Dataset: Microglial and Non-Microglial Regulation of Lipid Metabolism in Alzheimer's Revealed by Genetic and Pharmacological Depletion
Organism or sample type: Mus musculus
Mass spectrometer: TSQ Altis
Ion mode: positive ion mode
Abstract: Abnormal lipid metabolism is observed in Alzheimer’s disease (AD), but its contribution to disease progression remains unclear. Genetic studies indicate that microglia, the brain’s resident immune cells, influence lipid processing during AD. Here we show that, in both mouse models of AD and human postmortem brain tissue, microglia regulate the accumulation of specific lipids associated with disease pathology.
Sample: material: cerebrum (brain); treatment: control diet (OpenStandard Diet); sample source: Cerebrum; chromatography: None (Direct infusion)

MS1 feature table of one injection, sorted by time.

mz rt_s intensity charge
597.0 46 1.8e5 -
548.1 46 1.8e5 -
889.9 46 1.4e5 -
512.4 46 1.0e5 -
504.4 46 8.6e4 -
982.6 47 2.1e5 -
725.0 47 1.9e5 -
644.9 47 1.9e5 -
600.1 47 1.8e5 -
548.5 47 1.7e5 -
888.0 47 1.7e5 -
896.0 47 1.5e5 -
599.1 48 2.1e5 -
993.1 48 2.1e5 -
930.0 48 1.9e5 -
978.2 48 1.8e5 -
604.8 48 1.8e5 -
660.3 48 1.7e5 -
558.1 48 1.7e5 -
659.3 48 1.6e5 -
992.2 48 1.6e5 -
607.5 48 1.5e5 -
560.4 48 1.5e5 -
657.8 48 1.5e5 -
537.1 48 1.5e5 -
564.4 48 1.4e5 -
981.1 48 9.3e4 -
706.7 49 2.0e5 -
712.9 49 1.9e5 -
593.0 49 1.9e5 -
990.7 49 1.8e5 -
578.6 49 1.6e5 -
602.3 49 1.4e5 -
538.9 49 1.4e5 -
656.4 49 1.3e5 -
711.3 50 2.2e5 -
902.7 50 2.1e5 -
716.6 50 1.8e5 -
913.0 50 1.6e5 -
716.0 50 1.5e5 -
559.7 50 1.5e5 -
906.8 50 1.4e5 -
544.9 51 1.8e5 -
968.2 51 1.3e5 -
671.0 51 1.2e5 -
697.3 51 1.2e5 -
613.4 51 1.1e5 -
627.6 51 1.1e5 -
955.1 51 8.9e4 -
529.7 51 8.7e4 -
525.0 52 2.2e5 -
521.0 52 1.8e5 -
526.1 52 1.7e5 -
529.1 52 1.7e5 -
878.1 52 1.6e5 -
631.2 52 1.5e5 -
721.5 52 1.3e5 -
697.8 52 1.1e5 -
596.8 52 1.1e5 -
526.8 52 1.0e5 -
666.0 52 7.7e4 -
985.1 53 2.0e5 -
989.4 53 2.0e5 -
603.6 53 1.9e5 -
677.9 53 1.2e5 -
571.4 53 1.0e5 -
670.2 53 9.8e4 -
936.7 53 9.3e4 -
580.6 53 9.1e4 -
581.5 53 8.9e4 -
963.0 53 8.4e4 -
582.4 53 6.7e4 -
689.1 54 2.2e5 -
751.2 54 2.1e5 -
891.5 54 2.0e5 -
961.1 54 1.6e5 -
598.7 54 8.7e4 -
883.1 54 8.3e4 -
589.0 54 8.1e4 -
908.4 55 1.1e5 -
594.5 55 8.7e4 -
858.1 55 7.9e4 -
969.9 55 7.2e4 -
941.3 56 1.7e5 -
626.3 56 9.6e4 -
623.6 57 1.3e5 -
553.8 57 1.1e5 -
952.1 57 7.4e4 -
560.8 58 1.5e5 -
565.3 58 1.4e5 -
569.0 58 1.3e5 -
566.2 58 1.1e5 -
569.8 58 1.0e5 -
567.0 58 8.5e4 -
538.1 59 1.5e5 -
539.1 59 8.7e4 -
562.9 59 7.4e4 -
907.1 301 1.9e5 -
967.1 301 1.7e5 -
917.7 301 1.6e5 -
